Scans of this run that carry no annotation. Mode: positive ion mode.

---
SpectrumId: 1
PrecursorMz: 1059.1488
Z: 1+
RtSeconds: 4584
Mz: [1007.418,1025.450,1041.747,1042.454,1043.408,1044.032]
i: [4,5,4,16,100,3]

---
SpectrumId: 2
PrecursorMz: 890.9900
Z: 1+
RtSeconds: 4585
Mz: [300.326,301.330,328.358,329.361,352.394,353.397,356.389,357.392,871.977,890.994]
i: [77,45,68,45,29,23,100,78,28,61]

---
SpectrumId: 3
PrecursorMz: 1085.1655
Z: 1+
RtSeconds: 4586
Mz: [538.824,1012.415,1030.291,1033.433,1050.404,1051.433,1052.448,1067.447,1068.481,1069.470]
i: [3,5,5,11,4,100,3,7,18,39]

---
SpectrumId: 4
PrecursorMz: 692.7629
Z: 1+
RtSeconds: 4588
Mz: [492.757,520.784,522.905,538.796,675.002,676.014]
i: [12,20,12,5,100,61]

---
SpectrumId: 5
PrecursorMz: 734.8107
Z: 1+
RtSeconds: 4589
Mz: [184.123,329.093,454.757,492.811,496.728,538.737,576.901,580.876,716.952,717.903]
i: [15,100,12,5,11,10,8,39,29,38]

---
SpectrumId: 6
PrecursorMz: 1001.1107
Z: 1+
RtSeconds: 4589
Mz: [109.101,123.116,140.143,169.169,238.091,300.327,632.481,860.388,983.093,1001.104]
i: [5,4,5,7,4,8,4,4,5,100]

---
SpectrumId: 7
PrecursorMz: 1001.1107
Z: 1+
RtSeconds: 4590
Mz: [903.278,941.357,942.466,943.497,955.359,965.358,966.355,982.563,983.351,984.341]
i: [15,12,7,7,12,12,17,20,100,99]

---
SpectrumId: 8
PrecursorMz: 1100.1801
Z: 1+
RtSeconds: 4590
Mz: [217.121,273.873,354.375,493.162,613.683,734.477,765.441,867.005,913.359,928.372]
i: [100,45,63,47,54,42,47,45,49,46]

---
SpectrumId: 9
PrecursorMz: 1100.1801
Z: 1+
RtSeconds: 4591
Mz: [1040.350,1042.365,1043.385,1044.272,1047.567,1064.314,1065.411,1081.672,1082.486,1083.432]
i: [7,7,6,8,9,5,42,26,68,100]

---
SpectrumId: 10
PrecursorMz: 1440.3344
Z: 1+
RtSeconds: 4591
Mz: [777.339,881.116,889.208,890.280,1381.787,1385.832,1397.995,1409.690,1422.953,1423.823]
i: [26,34,40,25,23,24,22,28,68,100]

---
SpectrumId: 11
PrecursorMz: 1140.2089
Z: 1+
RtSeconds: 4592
Mz: [883.906,1080.178,1083.510,1084.381,1093.628,1098.466,1105.456,1112.588,1122.421,1123.454]
i: [6,10,10,45,6,10,11,14,100,16]

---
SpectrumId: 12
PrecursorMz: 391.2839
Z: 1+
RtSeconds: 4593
Mz: [113.110,149.078,167.045,261.245,279.181,279.863,333.378,374.428]
i: [31,85,16,16,100,8,2,3]

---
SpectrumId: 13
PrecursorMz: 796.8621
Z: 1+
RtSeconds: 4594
Mz: [795.853,796.366,796.433,796.504,796.567,796.632,796.864,797.114,797.186,797.245]
i: [23,1,1,1,1,1,100,1,1,1]

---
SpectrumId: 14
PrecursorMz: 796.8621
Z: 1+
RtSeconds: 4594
Mz: [665.045,666.034]
i: [18,100]

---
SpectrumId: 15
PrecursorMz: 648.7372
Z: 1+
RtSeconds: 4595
Mz: [630.719]
i: [100]

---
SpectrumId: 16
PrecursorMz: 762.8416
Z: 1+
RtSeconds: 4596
Mz: [184.073,185.077,272.295,282.316,300.326,310.347,338.378,340.394,356.389,762.848]
i: [71,14,79,15,100,34,55,41,68,54]

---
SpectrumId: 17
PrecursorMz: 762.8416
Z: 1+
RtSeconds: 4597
Mz: [184.151,272.337,577.737,632.926,674.985,702.720,704.792,719.079,744.886,745.948]
i: [6,100,5,5,7,4,4,7,28,16]

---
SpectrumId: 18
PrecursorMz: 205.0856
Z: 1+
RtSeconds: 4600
Mz: [105.131,146.045,149.130,162.115,163.099,163.964,168.068,177.159,188.237,199.100]
i: [4,21,100,11,46,6,5,9,25,6]

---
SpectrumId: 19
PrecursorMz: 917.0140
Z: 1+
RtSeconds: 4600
Mz: [97.101,298.313,300.327,323.329,338.379,356.388,357.395,576.634,899.010,917.016]
i: [3,4,18,3,6,54,9,4,5,100]

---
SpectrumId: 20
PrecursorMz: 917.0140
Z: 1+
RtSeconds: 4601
Mz: [357.438,591.023,592.996,857.184,871.258,881.297,882.120,898.287,899.270,900.239]
i: [4,4,4,4,8,4,10,19,59,100]

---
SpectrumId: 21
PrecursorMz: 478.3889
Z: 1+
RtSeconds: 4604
Mz: [325.370,378.410,391.462,417.478,419.486,420.462,437.448,459.721,460.499,461.498]
i: [7,6,9,6,10,22,7,29,100,61]

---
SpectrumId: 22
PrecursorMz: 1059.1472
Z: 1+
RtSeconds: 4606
Mz: [166.971,184.073,201.127,390.354,449.243,609.430,649.220,666.733,677.827,796.986]
i: [6,100,15,6,6,6,6,8,6,6]

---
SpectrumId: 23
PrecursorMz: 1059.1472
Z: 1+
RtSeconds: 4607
Mz: [1006.544,1024.435,1041.327,1042.378,1043.250]
i: [2,3,11,100,3]

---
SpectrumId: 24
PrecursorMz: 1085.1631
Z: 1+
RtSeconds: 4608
Mz: [1011.563,1025.391,1032.405,1049.435,1050.426,1051.295,1053.496,1066.856,1067.522,1068.476]
i: [6,4,13,9,100,8,4,19,45,78]

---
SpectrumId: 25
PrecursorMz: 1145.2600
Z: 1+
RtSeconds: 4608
Mz: [106.908,149.884,240.818,357.863,493.270,582.298,608.658,620.121,843.346,1022.422]
i: [100,87,86,90,89,97,93,79,94,91]

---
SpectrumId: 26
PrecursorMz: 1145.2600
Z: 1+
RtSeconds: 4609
Mz: [608.231,813.402,892.935,1073.577,1089.447,1090.401,1096.625,1115.287,1127.506,1137.190]
i: [11,7,22,10,15,27,8,8,100,9]

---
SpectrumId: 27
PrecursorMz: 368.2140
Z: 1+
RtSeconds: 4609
Mz: [132.157,133.002,310.267,325.794,350.389,351.413]
i: [100,4,4,2,26,10]

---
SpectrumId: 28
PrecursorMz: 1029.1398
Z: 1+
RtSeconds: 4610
Mz: [106.907,146.953,209.224,282.164,295.883,300.315,465.993,596.177,855.432,1029.135]
i: [5,5,5,5,5,6,7,6,6,100]

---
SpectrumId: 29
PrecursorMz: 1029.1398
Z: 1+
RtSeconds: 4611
Mz: [969.245,970.092,973.315,994.276,999.457,1007.661,1010.559,1011.392,1012.349,1013.160]
i: [12,8,10,13,11,9,15,76,100,8]

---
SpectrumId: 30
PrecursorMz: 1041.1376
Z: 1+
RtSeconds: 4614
Mz: [663.108,943.379,957.351,983.436,999.476,1005.601,1006.473,1022.737,1023.431,1024.406]
i: [8,9,8,18,11,10,18,9,100,45]

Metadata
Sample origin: Homo sapiens
MS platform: LTQ Orbitrap Velos
This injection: treatment: icMERS-CoV infection; material: primary human airway epithelial cells; method: lipidomics LC-MS/MS positive mode, HSS T3 column, LTQ Orbitrap Velos; time: 48 h
Study: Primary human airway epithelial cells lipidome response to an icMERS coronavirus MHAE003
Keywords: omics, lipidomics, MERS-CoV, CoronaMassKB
